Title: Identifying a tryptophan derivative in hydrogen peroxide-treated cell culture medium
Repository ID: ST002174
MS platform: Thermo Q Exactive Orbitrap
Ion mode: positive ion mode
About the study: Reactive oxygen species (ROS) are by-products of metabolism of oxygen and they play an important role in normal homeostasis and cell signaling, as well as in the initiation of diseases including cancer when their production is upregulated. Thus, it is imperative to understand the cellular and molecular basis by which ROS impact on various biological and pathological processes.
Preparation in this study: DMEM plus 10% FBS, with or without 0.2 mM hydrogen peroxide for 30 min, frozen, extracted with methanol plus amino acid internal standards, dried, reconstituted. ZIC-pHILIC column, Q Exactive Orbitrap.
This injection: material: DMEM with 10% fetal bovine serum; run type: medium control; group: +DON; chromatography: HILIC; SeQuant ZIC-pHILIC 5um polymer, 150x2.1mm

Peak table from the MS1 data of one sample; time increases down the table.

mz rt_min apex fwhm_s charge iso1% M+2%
104.0490 13.47 2.3e5 15 - - -
346.1755 13.47 1.2e5 12 - - -
120.9724 13.47 5.3e4 43 - - -
451.1524 13.47 4.5e4 14 - - -
104.1241 13.47 4.0e4 11 - - -
331.1465 13.47 3.7e4 14 - - -
103.9787 13.47 3.4e4 24 - - -
295.1490 13.49 2.1e5 15 - - -
299.1683 13.51 5.8e4 12 - - -
182.0837 13.51 4.2e4 17 - - -
121.9581 13.51 3.2e4 97 - - -
105.1303 13.53 6.6e4 17 - - -
291.1540 13.56 1.2e5 12 1 13 -
520.2522 13.56 8.5e4 11 1 18 -
261.0361 13.56 5.7e4 12 - - -
221.1165 13.56 4.7e4 358 - - -
528.2659 13.56 4.6e4 12 - - -
296.1524 13.56 3.3e4 15 - - -
82.0143 13.56 3.2e4 28 - - -
128.0705 13.56 3.1e4 17 - - -
105.1042 13.58 3.0e5 13 1 5 -
458.0996 13.58 1.7e5 13 - - -
454.0927 13.58 1.4e5 13 - - -
430.1042 13.58 1.4e5 13 - - -
431.1005 13.58 9.4e4 11 - - -
427.0939 13.58 9.3e4 13 1 36 -
278.0626 13.58 6.3e4 12 - - -
139.0499 13.58 5.2e4 9 - - -
243.0255 13.58 4.3e4 13 - - -
429.1006 13.58 3.7e4 16 - - -
452.0859 13.58 3.4e4 11 - - -
449.0757 13.58 3.2e4 11 1 46 -
480.0815 13.58 3.1e4 15 - - -
456.0928 13.58 3.0e4 15 - - -
105.0907 13.60 7.5e4 20 - - -
283.0179 13.60 7.3e4 15 - - -
212.1493 13.60 5.9e4 9 - - -
225.0150 13.60 4.8e4 13 - - -
453.0829 13.60 3.4e4 12 - - -
104.4024 13.60 3.1e4 15 - - -
